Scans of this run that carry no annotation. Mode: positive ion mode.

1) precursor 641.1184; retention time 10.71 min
(115.081,30)
(117.096,65)
(157.126,30)
(175.138,39)
(233.179,29)
(313.202,29)
(331.212,24)
(371.245,31)
(380.252,33)
(389.254,77)
(409.272,53)
(438.292,44)
(447.296,100)
(467.315,42)
(496.334,32)
(505.337,99)
(563.380,65)
(621.421,74)

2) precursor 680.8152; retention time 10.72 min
(117.095,73)
(175.137,50)
(375.237,51)
(433.279,52)
(438.291,51)
(447.293,67)
(491.320,51)
(505.333,55)
(563.379,55)
(621.422,53)
(665.443,53)
(677.459,100)
(677.708,71)
(677.796,86)
(677.960,64)
(678.130,62)
(678.455,76)
(678.702,69)

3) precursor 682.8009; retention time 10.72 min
(117.096,7)
(175.137,6)
(389.252,8)
(402.262,6)
(431.281,8)
(433.279,8)
(438.292,8)
(447.293,10)
(460.302,8)
(467.310,7)
(489.324,8)
(505.334,10)
(563.376,8)
(607.404,6)
(621.419,9)
(665.446,8)
(679.458,10)
(682.802,100)

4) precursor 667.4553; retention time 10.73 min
(117.095,8)
(175.137,7)
(380.248,6)
(389.252,11)
(409.267,8)
(438.290,10)
(447.294,12)
(467.310,9)
(467.811,6)
(496.333,8)
(505.334,11)
(563.381,10)
(621.419,9)
(648.110,19)
(648.446,19)
(648.780,8)
(664.122,6)
(667.456,100)

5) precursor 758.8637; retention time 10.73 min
(99.085,44)
(115.080,40)
(117.095,100)
(157.126,63)
(175.136,92)
(233.178,44)
(389.251,45)
(432.273,43)
(447.294,40)
(490.315,48)
(505.337,53)
(563.377,41)
(621.417,49)
(737.506,41)
(755.174,52)
(755.511,99)
(755.842,96)
(756.180,40)

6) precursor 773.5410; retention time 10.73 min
(99.086,50)
(117.096,100)
(157.127,48)
(175.137,69)
(233.179,42)
(389.253,38)
(438.289,39)
(447.294,62)
(454.286,41)
(483.307,39)
(505.337,49)
(563.377,43)
(621.419,40)
(679.461,49)
(737.501,45)
(769.846,40)
(770.182,53)
(770.516,37)

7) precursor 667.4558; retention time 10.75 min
(117.095,8)
(175.137,6)
(380.247,7)
(389.253,10)
(409.269,9)
(438.290,11)
(438.791,5)
(447.293,13)
(467.310,10)
(467.812,5)
(496.331,8)
(505.334,10)
(525.351,5)
(563.376,11)
(621.418,11)
(648.108,10)
(648.444,9)
(667.455,100)

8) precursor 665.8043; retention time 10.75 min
(117.095,20)
(175.136,18)
(186.127,16)
(380.247,16)
(389.252,31)
(409.268,20)
(438.290,24)
(438.792,15)
(447.294,39)
(467.309,24)
(496.330,20)
(505.336,32)
(563.377,27)
(621.418,34)
(662.785,96)
(663.119,100)
(663.454,72)
(663.789,31)

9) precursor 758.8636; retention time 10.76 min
(99.085,41)
(117.095,100)
(133.091,35)
(157.126,36)
(175.136,66)
(389.253,38)
(447.296,47)
(467.311,38)
(505.335,37)
(563.373,41)
(621.416,41)
(679.458,48)
(725.471,37)
(737.503,45)
(755.171,40)
(755.510,50)
(755.845,43)
(756.504,38)

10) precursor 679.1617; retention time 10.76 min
(117.095,78)
(175.136,65)
(389.253,74)
(409.269,67)
(431.281,77)
(433.278,75)
(438.290,65)
(447.294,100)
(460.302,71)
(467.312,61)
(489.324,68)
(491.320,60)
(505.335,78)
(563.375,72)
(607.404,60)
(621.418,66)
(665.444,74)
(677.458,75)

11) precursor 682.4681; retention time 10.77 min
(117.096,5)
(375.238,4)
(389.254,4)
(402.262,5)
(409.271,4)
(431.283,5)
(433.279,5)
(438.291,5)
(447.294,6)
(460.303,4)
(489.324,4)
(505.337,5)
(563.378,4)
(607.406,4)
(621.420,5)
(665.446,5)
(679.462,6)
(682.468,100)

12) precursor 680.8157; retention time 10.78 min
(117.096,65)
(175.137,74)
(389.254,74)
(402.262,56)
(431.282,58)
(433.280,73)
(438.291,50)
(447.295,100)
(460.303,54)
(467.313,53)
(489.324,51)
(491.321,68)
(505.336,80)
(563.380,69)
(607.404,69)
(621.419,75)
(665.446,83)
(677.711,50)

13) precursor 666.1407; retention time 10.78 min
(117.095,50)
(175.136,36)
(233.178,35)
(380.248,42)
(389.254,71)
(409.270,54)
(438.291,60)
(447.294,87)
(467.311,55)
(496.332,38)
(505.337,86)
(525.353,37)
(563.380,77)
(621.421,79)
(662.786,69)
(663.121,100)
(663.455,68)
(663.785,32)

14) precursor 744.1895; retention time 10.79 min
(115.079,43)
(117.096,100)
(157.126,53)
(175.137,67)
(233.179,50)
(389.253,48)
(438.292,39)
(447.293,53)
(468.303,47)
(505.336,43)
(563.377,47)
(621.421,48)
(679.462,54)
(681.442,39)
(737.503,55)
(740.496,44)
(740.831,64)
(741.172,63)

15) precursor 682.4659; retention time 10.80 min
(117.096,5)
(389.253,5)
(402.261,5)
(409.270,4)
(431.282,5)
(433.278,5)
(438.291,5)
(447.295,6)
(460.303,5)
(467.310,4)
(491.320,4)
(505.336,5)
(563.376,5)
(607.404,4)
(621.418,5)
(665.446,5)
(679.462,6)
(682.467,100)

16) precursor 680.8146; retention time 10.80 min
(117.095,85)
(175.136,70)
(375.238,61)
(389.253,72)
(409.269,56)
(431.281,61)
(433.279,76)
(438.289,57)
(447.294,100)
(460.303,57)
(489.326,71)
(491.320,72)
(505.335,92)
(549.362,61)
(563.376,74)
(607.403,65)
(621.420,82)
(665.444,85)

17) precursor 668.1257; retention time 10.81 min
(117.095,8)
(175.136,5)
(351.227,6)
(380.248,9)
(389.252,12)
(409.269,12)
(409.772,5)
(438.290,12)
(438.791,6)
(447.294,16)
(467.311,13)
(496.332,9)
(496.832,6)
(505.335,12)
(525.353,7)
(563.377,10)
(621.419,12)
(668.126,100)

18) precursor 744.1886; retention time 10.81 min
(117.096,100)
(157.125,70)
(175.137,96)
(233.178,61)
(410.261,67)
(438.290,62)
(439.279,71)
(447.294,85)
(468.301,70)
(497.320,73)
(505.335,63)
(563.375,66)
(621.420,71)
(679.461,80)
(737.501,75)
(739.484,70)
(740.495,62)
(740.833,82)

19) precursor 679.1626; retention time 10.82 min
(117.096,81)
(175.137,67)
(389.252,85)
(402.261,65)
(409.269,63)
(431.281,70)
(433.279,87)
(438.290,66)
(447.293,100)
(460.302,71)
(467.310,61)
(491.320,68)
(505.336,83)
(549.362,63)
(563.378,78)
(607.402,63)
(621.418,93)
(665.444,73)

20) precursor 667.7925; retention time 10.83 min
(117.096,6)
(175.137,4)
(371.242,3)
(380.249,5)
(389.253,8)
(409.269,7)
(409.770,3)
(438.291,9)
(438.792,4)
(447.294,11)
(467.311,8)
(467.814,4)
(496.332,6)
(505.337,10)
(525.353,4)
(563.378,8)
(621.419,9)
(667.793,100)

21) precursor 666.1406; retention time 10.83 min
(117.096,61)
(175.137,40)
(313.202,30)
(331.212,28)
(380.249,45)
(389.254,73)
(409.271,59)
(438.291,57)
(438.792,32)
(447.294,100)
(467.312,57)
(467.813,28)
(496.332,44)
(505.337,84)
(525.354,37)
(563.378,78)
(621.421,92)
(622.424,27)

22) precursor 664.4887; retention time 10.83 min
(117.095,52)
(175.137,40)
(186.129,29)
(331.213,29)
(380.249,45)
(389.254,72)
(409.270,61)
(409.773,28)
(438.290,73)
(438.792,31)
(447.295,100)
(467.311,65)
(467.813,35)
(496.331,55)
(505.336,82)
(525.353,38)
(563.378,72)
(621.420,85)

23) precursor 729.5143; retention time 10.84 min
(117.096,100)
(157.126,49)
(175.137,74)
(233.179,59)
(389.253,61)
(417.266,56)
(438.292,49)
(446.287,55)
(447.294,82)
(463.289,60)
(475.309,54)
(504.328,59)
(505.336,70)
(563.379,61)
(621.422,61)
(679.461,66)
(726.159,51)
(726.494,79)

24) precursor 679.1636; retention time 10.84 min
(117.096,92)
(389.254,72)
(402.263,68)
(409.270,63)
(431.283,79)
(433.279,83)
(438.291,79)
(447.295,100)
(460.303,68)
(467.312,64)
(489.325,72)
(491.321,73)
(505.337,72)
(549.364,62)
(563.378,78)
(607.404,71)
(621.420,86)
(665.445,79)

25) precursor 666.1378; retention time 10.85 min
(117.095,55)
(175.136,42)
(331.210,26)
(380.248,47)
(389.252,76)
(409.267,59)
(438.289,67)
(438.790,31)
(447.292,100)
(467.309,60)
(467.811,29)
(496.330,47)
(496.832,26)
(505.335,86)
(525.351,38)
(563.375,80)
(621.417,90)
(622.421,31)

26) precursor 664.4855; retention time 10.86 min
(117.095,49)
(175.136,43)
(313.200,33)
(351.227,31)
(380.249,52)
(389.252,75)
(409.268,69)
(438.288,79)
(447.293,100)
(467.310,70)
(467.812,32)
(496.331,55)
(496.831,29)
(505.335,83)
(525.352,47)
(563.377,75)
(621.418,87)
(622.422,29)

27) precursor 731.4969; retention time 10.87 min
(117.095,6)
(388.244,4)
(389.253,6)
(409.270,5)
(417.266,6)
(438.290,5)
(446.287,7)
(447.293,7)
(467.310,6)
(475.306,6)
(504.328,6)
(505.334,7)
(533.349,5)
(563.375,5)
(621.418,6)
(679.460,6)
(695.453,5)
(731.498,100)

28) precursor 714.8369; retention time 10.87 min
(117.095,74)
(175.136,58)
(233.178,45)
(389.252,49)
(419.263,59)
(438.290,47)
(447.292,62)
(453.294,50)
(467.310,48)
(505.333,53)
(563.375,51)
(621.417,56)
(667.455,46)
(679.458,58)
(709.470,50)
(711.481,78)
(711.817,100)
(712.151,65)

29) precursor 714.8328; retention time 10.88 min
(117.095,100)
(175.136,82)
(419.262,73)
(424.273,62)
(447.290,89)
(453.292,84)
(477.301,68)
(482.313,74)
(505.333,69)
(511.335,63)
(563.374,75)
(593.385,68)
(621.416,64)
(651.426,65)
(679.455,87)
(709.468,74)
(711.478,72)
(711.815,89)

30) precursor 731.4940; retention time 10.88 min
(117.095,6)
(389.249,5)
(409.267,6)
(417.264,7)
(438.287,6)
(446.285,7)
(447.290,8)
(467.307,5)
(475.306,6)
(496.330,5)
(504.326,6)
(505.331,6)
(533.347,6)
(563.373,6)
(621.416,6)
(679.458,7)
(695.450,5)
(731.496,100)

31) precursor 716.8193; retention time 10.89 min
(117.095,7)
(389.251,6)
(395.252,6)
(409.267,7)
(419.260,6)
(424.271,8)
(438.287,6)
(447.291,7)
(453.292,9)
(467.307,6)
(482.312,7)
(505.331,7)
(511.334,6)
(563.374,6)
(621.415,6)
(679.457,6)
(709.468,6)
(716.820,100)

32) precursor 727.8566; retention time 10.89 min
(117.095,97)
(175.136,100)
(389.251,80)
(409.267,81)
(417.265,66)
(446.285,75)
(447.292,93)
(467.307,69)
(475.304,83)
(504.327,76)
(505.331,85)
(533.347,70)
(563.373,81)
(621.414,90)
(679.454,80)
(695.451,74)
(725.484,77)
(725.818,80)

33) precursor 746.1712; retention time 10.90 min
(117.095,8)
(175.136,7)
(389.250,6)
(409.268,7)
(410.258,7)
(438.285,5)
(439.281,7)
(447.293,8)
(467.308,6)
(468.300,8)
(497.319,8)
(505.333,6)
(526.338,6)
(555.358,6)
(621.416,6)
(679.452,7)
(737.499,7)
(746.172,100)

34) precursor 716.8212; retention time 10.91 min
(117.095,7)
(389.252,6)
(395.252,6)
(419.262,6)
(424.273,8)
(438.288,6)
(447.293,8)
(453.292,8)
(467.309,6)
(482.314,7)
(505.332,7)
(511.337,6)
(563.375,6)
(621.418,6)
(651.425,6)
(679.458,7)
(709.468,6)
(716.822,100)

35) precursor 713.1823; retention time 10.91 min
(117.095,100)
(175.136,71)
(389.251,67)
(409.266,69)
(419.261,66)
(424.273,93)
(438.288,69)
(447.292,92)
(453.292,67)
(482.315,82)
(496.330,55)
(505.333,66)
(511.335,70)
(563.374,61)
(621.418,70)
(651.425,55)
(679.459,82)
(709.470,67)

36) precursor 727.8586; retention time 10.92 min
(117.095,100)
(175.136,75)
(389.252,60)
(405.247,63)
(409.265,58)
(438.290,68)
(446.284,68)
(447.292,85)
(467.309,76)
(475.305,72)
(504.327,63)
(505.334,79)
(563.374,75)
(621.416,65)
(679.459,71)
(695.452,59)
(725.484,72)
(725.818,61)

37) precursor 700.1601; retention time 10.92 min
(117.095,31)
(175.136,22)
(389.250,22)
(433.277,24)
(438.290,20)
(447.294,28)
(460.302,23)
(467.309,22)
(491.317,26)
(505.332,23)
(563.375,25)
(679.458,27)
(682.131,24)
(682.458,23)
(696.802,67)
(697.139,100)
(697.474,63)
(697.808,31)

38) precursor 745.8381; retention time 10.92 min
(99.085,6)
(117.095,9)
(175.137,5)
(409.266,5)
(410.258,6)
(438.287,6)
(439.280,6)
(447.291,7)
(467.306,6)
(468.297,5)
(496.324,5)
(505.331,6)
(563.377,7)
(621.419,6)
(679.458,7)
(737.500,7)
(739.482,6)
(745.838,100)

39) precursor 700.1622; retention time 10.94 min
(117.095,52)
(175.137,44)
(409.270,37)
(431.283,38)
(433.280,35)
(438.292,38)
(447.293,46)
(460.303,37)
(489.323,40)
(491.318,35)
(505.333,40)
(563.374,40)
(621.419,37)
(665.443,33)
(679.457,41)
(696.806,64)
(697.142,100)
(697.478,69)

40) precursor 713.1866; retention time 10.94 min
(117.096,100)
(175.136,68)
(389.251,68)
(409.269,73)
(424.275,86)
(438.291,76)
(447.293,90)
(453.293,86)
(467.309,62)
(477.305,64)
(482.317,76)
(505.335,74)
(511.335,64)
(563.377,81)
(621.418,68)
(651.431,70)
(679.461,90)
(709.471,72)

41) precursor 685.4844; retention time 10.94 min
(117.095,6)
(389.252,6)
(438.290,6)
(447.292,7)
(505.334,8)
(563.377,6)
(621.418,5)
(667.457,17)
(667.790,12)
(668.125,6)
(679.462,7)
(681.952,7)
(682.133,58)
(682.203,9)
(682.465,100)
(682.801,55)
(683.135,29)
(683.469,10)

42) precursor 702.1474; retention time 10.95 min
(117.096,9)
(175.136,7)
(389.253,7)
(409.268,7)
(431.279,8)
(433.278,7)
(438.289,8)
(447.294,11)
(460.303,8)
(467.311,8)
(489.323,8)
(496.330,7)
(505.335,7)
(563.378,8)
(621.420,7)
(679.461,8)
(682.465,7)
(702.148,100)

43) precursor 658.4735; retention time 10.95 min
(115.080,26)
(117.095,46)
(157.126,25)
(175.137,47)
(380.249,41)
(389.252,62)
(409.267,40)
(438.290,42)
(447.295,81)
(467.309,41)
(496.333,31)
(505.336,57)
(563.380,34)
(621.415,40)
(655.446,66)
(655.695,100)
(655.947,65)
(656.194,50)

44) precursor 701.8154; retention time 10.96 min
(117.096,6)
(389.254,5)
(402.262,5)
(409.270,5)
(431.283,6)
(433.279,5)
(438.290,5)
(447.296,7)
(460.304,6)
(489.324,5)
(491.320,5)
(505.337,5)
(563.377,5)
(607.407,5)
(621.420,6)
(665.448,5)
(679.462,6)
(701.816,100)

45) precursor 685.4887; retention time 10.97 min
(117.096,11)
(389.254,11)
(438.292,9)
(447.296,17)
(467.312,9)
(505.336,14)
(563.378,11)
(621.420,14)
(667.456,17)
(667.792,17)
(679.463,15)
(681.954,9)
(682.134,65)
(682.203,13)
(682.467,100)
(682.803,58)
(683.138,25)
(683.472,11)

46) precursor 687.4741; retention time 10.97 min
(117.096,9)
(380.249,10)
(389.253,13)
(409.270,16)
(438.292,14)
(438.794,8)
(447.296,17)
(467.312,13)
(496.332,9)
(505.336,14)
(525.354,10)
(563.378,12)
(621.421,13)
(667.459,29)
(667.794,31)
(668.129,17)
(679.462,16)
(687.476,100)

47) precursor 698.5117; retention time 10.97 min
(117.096,100)
(175.137,65)
(389.253,81)
(409.270,69)
(431.283,91)
(433.279,73)
(438.289,78)
(447.295,94)
(460.304,74)
(467.310,76)
(489.326,77)
(491.320,64)
(505.335,70)
(549.362,66)
(563.377,64)
(621.422,76)
(665.448,73)
(679.461,90)

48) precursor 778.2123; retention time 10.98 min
(99.085,43)
(117.096,100)
(133.091,41)
(157.127,40)
(175.137,56)
(233.178,37)
(432.274,33)
(447.292,40)
(490.316,38)
(496.330,36)
(505.336,45)
(563.376,34)
(621.419,34)
(679.468,33)
(737.502,49)
(774.524,33)
(774.856,63)
(775.189,49)

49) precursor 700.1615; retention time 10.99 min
(117.096,91)
(175.137,82)
(389.253,60)
(409.269,69)
(431.280,75)
(433.279,74)
(438.290,76)
(447.295,82)
(460.303,74)
(467.311,61)
(489.323,81)
(491.321,62)
(505.336,90)
(563.377,66)
(607.406,62)
(621.419,73)
(665.445,74)
(679.460,100)

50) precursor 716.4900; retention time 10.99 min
(117.096,5)
(175.136,4)
(389.253,4)
(419.263,4)
(424.274,4)
(438.290,4)
(447.294,5)
(453.294,4)
(467.310,4)
(482.317,4)
(505.335,4)
(511.336,4)
(563.378,4)
(621.419,4)
(651.428,3)
(679.461,4)
(709.471,4)
(716.490,100)

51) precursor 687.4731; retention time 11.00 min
(117.095,9)
(175.136,8)
(380.248,11)
(389.253,12)
(409.268,12)
(438.290,13)
(447.293,15)
(467.312,16)
(496.331,12)
(505.336,13)
(525.352,9)
(563.377,11)
(621.418,14)
(667.456,12)
(667.793,14)
(668.124,8)
(679.461,15)
(687.474,100)

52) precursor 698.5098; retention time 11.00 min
(117.096,100)
(175.137,76)
(389.253,72)
(402.260,71)
(431.281,86)
(433.279,79)
(438.290,85)
(447.294,90)
(460.303,90)
(467.311,80)
(489.323,95)
(491.319,71)
(505.334,78)
(563.377,83)
(607.404,69)
(621.419,81)
(665.447,78)
(679.462,92)

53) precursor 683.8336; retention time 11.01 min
(117.095,36)
(175.137,32)
(380.249,41)
(389.254,44)
(409.269,46)
(438.289,52)
(438.793,24)
(447.294,60)
(467.311,40)
(496.331,39)
(505.334,50)
(525.351,27)
(563.376,49)
(621.419,49)
(679.461,55)
(681.954,23)
(682.132,100)
(682.205,30)

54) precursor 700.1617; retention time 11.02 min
(117.096,100)
(175.137,66)
(375.239,64)
(389.254,75)
(409.269,67)
(431.282,75)
(433.278,73)
(438.290,65)
(447.293,90)
(460.302,75)
(489.322,61)
(491.320,67)
(505.337,83)
(563.378,75)
(607.404,58)
(621.421,76)
(665.446,76)
(679.461,93)

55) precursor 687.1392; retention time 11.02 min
(117.095,6)
(175.137,4)
(380.248,7)
(389.253,7)
(409.270,9)
(438.290,9)
(438.792,4)
(447.294,10)
(467.310,9)
(467.812,5)
(496.333,7)
(505.336,9)
(525.351,5)
(563.378,7)
(621.419,8)
(667.457,4)
(679.461,9)
(687.138,100)

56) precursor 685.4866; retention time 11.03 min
(117.095,58)
(175.136,40)
(380.249,49)
(389.252,75)
(409.269,63)
(438.291,74)
(438.791,34)
(447.295,100)
(467.311,64)
(496.332,54)
(505.336,87)
(563.377,80)
(621.419,77)
(679.462,87)
(680.466,37)
(682.134,63)
(682.465,95)
(682.801,45)

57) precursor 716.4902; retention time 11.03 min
(117.096,5)
(380.248,4)
(389.253,4)
(395.254,4)
(409.269,5)
(424.274,4)
(438.291,4)
(447.293,5)
(453.296,5)
(482.317,4)
(505.336,4)
(511.336,4)
(563.376,4)
(621.419,5)
(679.463,4)
(709.472,4)
(714.232,3)
(716.490,100)

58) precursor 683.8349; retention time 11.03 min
(117.095,59)
(175.136,44)
(380.249,54)
(389.253,73)
(409.269,75)
(438.289,83)
(438.791,44)
(447.294,100)
(467.310,77)
(496.332,72)
(505.336,90)
(525.351,52)
(554.374,36)
(563.376,70)
(621.419,83)
(679.462,89)
(680.463,38)
(682.132,64)

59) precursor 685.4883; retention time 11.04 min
(117.096,59)
(175.137,48)
(380.249,42)
(389.253,62)
(409.271,62)
(438.291,64)
(447.295,100)
(467.313,65)
(467.815,31)
(496.333,51)
(496.834,36)
(505.337,79)
(525.353,41)
(563.378,79)
(621.420,79)
(679.462,91)
(680.466,31)
(682.466,55)

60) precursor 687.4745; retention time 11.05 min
(117.095,7)
(380.248,9)
(389.254,11)
(409.269,12)
(438.291,13)
(438.794,6)
(447.295,13)
(467.312,12)
(467.814,7)
(496.333,9)
(496.835,6)
(505.336,12)
(525.354,8)
(563.378,10)
(621.420,12)
(679.462,14)
(680.465,5)
(687.475,100)

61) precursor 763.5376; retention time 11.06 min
(99.086,51)
(117.096,100)
(175.136,80)
(233.179,49)
(389.253,64)
(409.271,60)
(438.292,57)
(439.281,54)
(447.298,56)
(467.313,56)
(468.304,65)
(497.323,62)
(555.364,51)
(563.381,69)
(621.418,54)
(679.462,55)
(737.503,55)
(760.519,51)

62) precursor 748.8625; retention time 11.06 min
(99.085,45)
(117.095,96)
(175.136,72)
(233.178,45)
(389.254,48)
(405.250,48)
(446.290,55)
(447.293,57)
(504.330,58)
(505.336,57)
(533.352,50)
(621.419,56)
(679.462,54)
(695.457,47)
(737.507,69)
(745.509,79)
(745.843,100)
(746.176,70)

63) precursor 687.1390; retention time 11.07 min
(117.095,5)
(175.137,4)
(380.248,6)
(389.252,7)
(409.269,8)
(438.291,8)
(438.793,4)
(447.294,9)
(467.311,8)
(467.812,4)
(496.332,6)
(496.834,4)
(505.336,8)
(525.353,5)
(563.377,7)
(621.418,8)
(679.461,9)
(687.139,100)

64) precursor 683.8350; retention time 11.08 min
(117.096,54)
(175.137,39)
(380.249,60)
(389.254,69)
(409.270,73)
(438.290,80)
(438.792,38)
(447.294,100)
(467.311,79)
(467.814,36)
(496.332,65)
(496.834,34)
(505.335,75)
(525.352,46)
(554.374,33)
(563.377,76)
(621.419,82)
(679.461,92)

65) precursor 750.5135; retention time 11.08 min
(117.095,5)
(175.137,4)
(389.253,4)
(409.270,4)
(417.267,4)
(438.290,4)
(446.289,4)
(447.294,4)
(475.310,5)
(496.330,4)
(504.329,4)
(505.334,4)
(533.349,4)
(563.375,3)
(621.422,4)
(679.462,4)
(737.501,4)
(750.513,100)

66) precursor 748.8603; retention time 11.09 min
(99.085,54)
(117.095,95)
(175.137,100)
(233.178,55)
(417.268,62)
(446.288,63)
(447.292,78)
(463.289,56)
(467.310,63)
(475.308,78)
(504.329,62)
(505.335,70)
(563.378,70)
(621.417,82)
(679.462,68)
(695.455,63)
(737.501,75)
(745.839,70)

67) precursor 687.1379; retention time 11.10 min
(117.095,5)
(380.248,5)
(389.252,7)
(409.269,7)
(438.289,8)
(438.792,4)
(447.294,8)
(467.310,7)
(467.811,4)
(496.331,6)
(496.832,4)
(505.335,7)
(525.352,4)
(554.373,4)
(563.377,7)
(621.418,7)
(679.459,8)
(687.138,100)

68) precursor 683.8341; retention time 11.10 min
(117.095,56)
(175.136,43)
(380.247,57)
(389.252,75)
(409.268,69)
(438.289,81)
(438.791,37)
(447.293,100)
(467.310,85)
(467.812,37)
(496.331,62)
(496.833,35)
(505.334,84)
(525.352,53)
(563.377,74)
(621.417,82)
(679.460,93)
(680.464,35)

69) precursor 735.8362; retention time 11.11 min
(117.095,5)
(395.252,5)
(409.267,6)
(419.262,5)
(424.276,5)
(438.290,5)
(447.295,5)
(453.295,6)
(467.310,5)
(482.318,5)
(496.331,4)
(511.336,5)
(540.358,5)
(563.379,5)
(679.461,5)
(687.139,6)
(709.471,5)
(735.836,100)

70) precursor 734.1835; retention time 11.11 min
(117.095,100)
(175.136,44)
(419.263,48)
(424.275,45)
(438.289,48)
(447.294,55)
(453.294,56)
(467.308,47)
(482.314,43)
(563.376,47)
(621.418,52)
(679.458,49)
(686.803,65)
(687.136,56)
(709.467,53)
(730.827,80)
(731.162,82)
(731.498,87)

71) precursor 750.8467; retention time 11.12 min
(117.095,6)
(175.137,4)
(417.266,5)
(438.288,5)
(446.286,7)
(447.294,7)
(467.311,5)
(475.307,7)
(496.329,4)
(504.330,6)
(505.334,6)
(533.348,7)
(562.369,4)
(563.376,5)
(621.418,6)
(679.459,6)
(737.503,5)
(750.847,100)

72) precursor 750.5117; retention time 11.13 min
(99.085,4)
(117.096,6)
(388.245,3)
(389.253,4)
(409.269,4)
(417.267,4)
(438.289,4)
(446.288,4)
(447.293,6)
(467.312,4)
(475.308,4)
(504.328,5)
(505.334,4)
(562.371,4)
(563.375,4)
(621.418,4)
(737.501,4)
(750.512,100)

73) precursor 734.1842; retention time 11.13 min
(117.096,87)
(175.135,80)
(389.252,77)
(395.254,77)
(424.273,74)
(438.288,72)
(447.292,77)
(453.293,81)
(505.337,72)
(563.375,75)
(621.420,73)
(651.429,74)
(679.459,75)
(686.799,82)
(687.137,96)
(709.474,71)
(730.831,76)
(731.162,100)

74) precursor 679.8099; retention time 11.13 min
(99.085,26)
(117.096,73)
(175.136,53)
(233.177,32)
(313.201,27)
(331.211,28)
(380.249,42)
(389.251,60)
(409.268,54)
(438.289,56)
(447.293,100)
(467.311,58)
(496.332,40)
(505.335,83)
(525.352,36)
(554.372,28)
(563.377,65)
(621.418,69)

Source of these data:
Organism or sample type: Mus musculus
MS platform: impact
Treatment: uninfected control
Latitude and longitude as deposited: 32.84 N, 117.26 W
Time: day 35 post-infection
Infection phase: post
Material: feces
Extract: 50% methanol
Health: healthy
Method: LC-MS C18 positive ESI, maXis Impact
